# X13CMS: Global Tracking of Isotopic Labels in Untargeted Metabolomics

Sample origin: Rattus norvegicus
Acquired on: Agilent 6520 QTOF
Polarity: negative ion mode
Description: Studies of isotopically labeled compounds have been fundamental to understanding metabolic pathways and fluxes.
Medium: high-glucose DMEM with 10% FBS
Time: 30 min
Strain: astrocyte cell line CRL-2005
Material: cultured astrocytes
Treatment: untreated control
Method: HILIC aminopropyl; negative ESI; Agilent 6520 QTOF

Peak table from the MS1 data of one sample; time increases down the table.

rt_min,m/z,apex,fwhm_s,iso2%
8.96,84.011,2.9e3,34,-
8.97,209.068,3.0e3,56,-
8.97,696.212,2.8e3,15,-
9.00,279.080,4.9e3,29,-
9.00,496.171,3.7e3,23,-
9.02,268.059,3.0e3,8,-
9.02,459.148,2.8e3,17,-
9.05,256.029,2.8e3,13,-
9.08,681.227,3.5e3,27,-
9.10,330.183,2.7e3,4,-
9.11,168.066,6.9e3,139,-
9.11,409.214,3.7e3,56,-
9.11,295.162,2.5e3,12,-
9.13,318.148,2.8e3,23,-
9.13,295.106,2.6e3,13,-
9.18,385.157,2.8e3,34,-
9.18,176.045,2.4e3,11,-
9.21,390.153,3.6e3,16,-
9.21,216.038,2.3e3,12,-
9.21,443.199,2.3e3,12,-
9.22,263.136,3.1e3,27,-
9.22,167.069,2.5e3,14,-
9.24,146.081,9.6e3,82,-
9.24,110.976,5.9e3,186,-
9.24,156.996,2.5e3,6,-
9.24,293.047,2.3e3,5,-
9.25,118.065,2.7e3,6,-
9.25,425.158,2.5e3,23,-
9.27,318.141,2.4e3,22,-
9.29,176.047,2.3e3,7,-
9.30,374.059,2.6e3,24,-
9.32,558.117,9.3e3,32,-
9.35,247.077,7.3e3,84,-
9.35,204.063,5.9e3,81,-
9.36,245.095,5.6e3,52,-
9.36,283.070,2.3e3,4,-
9.38,393.039,4.0e3,33,-
9.38,156.996,2.5e3,17,-
9.38,176.045,2.2e3,8,-
9.39,382.092,3.1e3,83,-
9.41,546.176,3.5e3,87,-
9.43,554.172,2.9e3,29,-
9.44,212.074,6.8e3,6,-
9.50,262.991,5.6e3,33,-
9.50,291.003,3.8e3,18,-
9.52,292.999,3.9e3,15,-
9.57,262.050,4.7e3,86,-
9.57,368.118,2.7e3,38,-
9.60,318.134,2.3e3,8,-
9.64,391.130,4.0e3,69,-
9.68,87.042,2.7e3,8,-
9.71,353.136,4.2e3,70,-
9.74,276.084,9.5e3,90,-
9.74,283.067,8.0e3,31,-
9.75,433.133,9.3e3,67,-
9.75,390.157,5.3e3,68,-
9.75,476.175,4.7e3,76,-
9.75,368.121,2.8e3,10,-
9.75,394.136,2.6e3,15,-
9.77,115.075,6.5e3,37,-
9.77,281.147,6.0e3,48,-
9.77,75.009,4.4e3,37,-
9.77,91.053,3.6e3,84,-
9.79,103.004,9.5e3,32,-
9.79,343.150,2.3e3,5,-
9.80,554.173,3.1e3,40,-
9.80,190.049,2.5e3,10,-
9.82,348.110,5.4e3,77,-
9.83,445.134,6.3e3,64,-
9.83,377.146,3.7e3,74,-
9.83,578.182,3.4e3,54,-
9.85,367.112,1.0e4,72,-
9.86,455.116,2.5e3,30,-
9.88,103.054,8.9e3,73,-
9.88,347.144,8.3e3,78,-
9.88,259.075,5.8e3,25,-
9.88,539.191,4.1e3,52,-
9.88,385.153,3.3e3,43,-
9.88,338.036,2.9e3,66,-
9.88,740.233,2.6e3,5,-
9.89,553.174,6.8e3,67,-
9.91,167.071,2.7e3,48,-
9.91,434.136,2.7e3,58,-
9.93,394.137,2.3e3,15,-
9.94,387.139,7.5e3,68,-
9.94,368.117,3.0e3,12,-
9.97,304.134,4.0e3,71,-
10.04,274.057,2.5e3,71,-
10.04,43.020,2.4e3,99,-
10.05,293.049,2.3e3,35,-
10.08,268.057,4.3e3,86,-
10.08,457.098,2.3e3,18,-
10.11,244.053,2.7e3,6,-
10.11,257.237,2.3e3,125,-
10.14,87.043,2.6e3,12,-
10.14,156.998,2.6e3,7,-
10.14,313.124,2.2e3,34,-
10.18,299.101,5.4e3,19,-
10.19,382.096,2.5e3,19,-
10.21,167.062,3.1e3,6,-
10.26,275.045,4.5e3,37,-
10.26,417.109,2.8e3,27,-
10.26,459.151,2.3e3,14,-
10.27,290.068,3.2e3,11,-
10.30,336.108,3.8e3,49,-
10.30,232.055,2.5e3,24,-
10.32,204.066,3.5e3,10,-
10.32,323.106,3.1e3,33,-
10.35,177.041,2.3e3,20,-
10.41,173.019,2.6e3,30,-
10.43,352.066,8.0e3,44,-
10.43,132.090,2.3e3,45,-
10.44,232.051,2.4e3,8,-
10.44,259.076,2.2e3,12,-
10.46,291.073,2.9e3,36,-
10.47,216.036,3.4e3,105,-
10.49,153.017,4.2e3,71,-
10.49,228.083,2.9e3,72,-
10.51,459.144,3.1e3,52,-
10.52,210.073,5.6e3,67,-
10.52,334.123,4.5e3,20,-
10.52,188.036,3.3e3,110,-
10.54,269.143,7.9e3,48,-
10.54,199.077,2.3e3,61,-
10.55,318.117,6.2e3,72,-
10.55,340.121,2.9e3,47,-
10.55,312.050,2.4e3,17,-
10.55,247.163,2.3e3,80,-
10.57,317.132,4.1e3,11,-
10.58,214.055,2.4e3,42,-
10.61,252.028,2.7e3,47,-
10.61,294.100,2.4e3,43,-
10.63,279.081,4.8e3,53,-
10.63,224.077,2.2e3,6,-
10.64,95.011,7.6e3,14,-
10.64,312.049,2.1e3,19,-
10.66,320.078,2.2e3,50,-
10.68,299.104,5.0e3,29,-
10.68,290.066,4.8e3,59,-
10.69,350.088,1.0e4,68,-
10.71,312.151,3.1e3,8,-
10.72,331.110,4.9e3,108,-
10.76,243.055,6.8e3,114,-
10.76,156.063,2.8e3,98,-
10.77,233.149,5.2e3,95,-
10.79,288.103,2.8e3,37,-
10.79,352.124,2.7e3,12,-
10.79,291.078,2.4e3,21,-
10.80,302.150,5.3e3,83,-
10.83,118.074,9.5e3,136,-
10.85,258.083,4.8e3,17,-
10.85,372.117,2.8e3,10,-
10.88,332.110,4.2e3,42,-
10.91,214.057,2.6e3,23,-
10.91,387.129,2.3e3,53,-
10.93,213.064,3.3e3,94,-
10.94,317.125,3.7e3,15,-
10.94,312.145,3.4e3,17,-
10.96,352.130,3.5e3,8,-
10.96,215.135,2.2e3,36,-
10.97,269.129,6.7e3,11,-
10.99,396.097,2.8e3,48,-
11.01,286.102,2.7e3,70,-
11.02,390.144,4.4e3,94,-
11.02,460.147,3.8e3,79,-
11.04,488.178,2.3e3,8,-
11.05,355.069,5.0e3,34,-
11.07,343.152,3.3e3,74,-
11.07,323.098,2.3e3,31,-
11.08,317.120,3.7e3,33,-
11.10,269.126,6.5e3,16,-
11.10,289.101,2.2e3,35,-
11.12,265.122,2.7e3,80,-
11.13,321.081,4.0e3,16,-
11.16,405.126,1.1e4,82,-
11.21,375.121,4.0e3,71,-
11.21,527.165,3.4e3,68,-
11.21,362.119,2.2e3,21,-
11.24,335.134,5.3e3,4,-
11.24,531.176,2.1e3,119,-
11.26,376.134,2.7e3,8,-
11.26,258.084,2.1e3,18,-
11.29,244.037,7.3e3,91,-
11.29,157.023,3.3e3,5,-
11.29,451.136,2.5e3,34,-
11.30,378.122,3.7e3,34,-
11.30,288.093,3.7e3,8,-
11.32,91.054,3.3e3,54,-
11.32,454.148,2.2e3,40,-
11.33,299.083,7.6e3,16,-
11.33,100.040,5.5e3,90,-
11.37,353.136,2.6e3,29,-
11.37,655.223,2.4e3,44,-
11.38,177.041,3.4e3,60,-
11.38,323.106,3.3e3,16,-
11.38,294.103,2.3e3,46,-
11.41,151.049,3.2e3,104,-
11.41,376.135,2.5e3,59,-
11.43,583.206,2.4e3,52,-
11.46,352.132,6.4e3,43,-
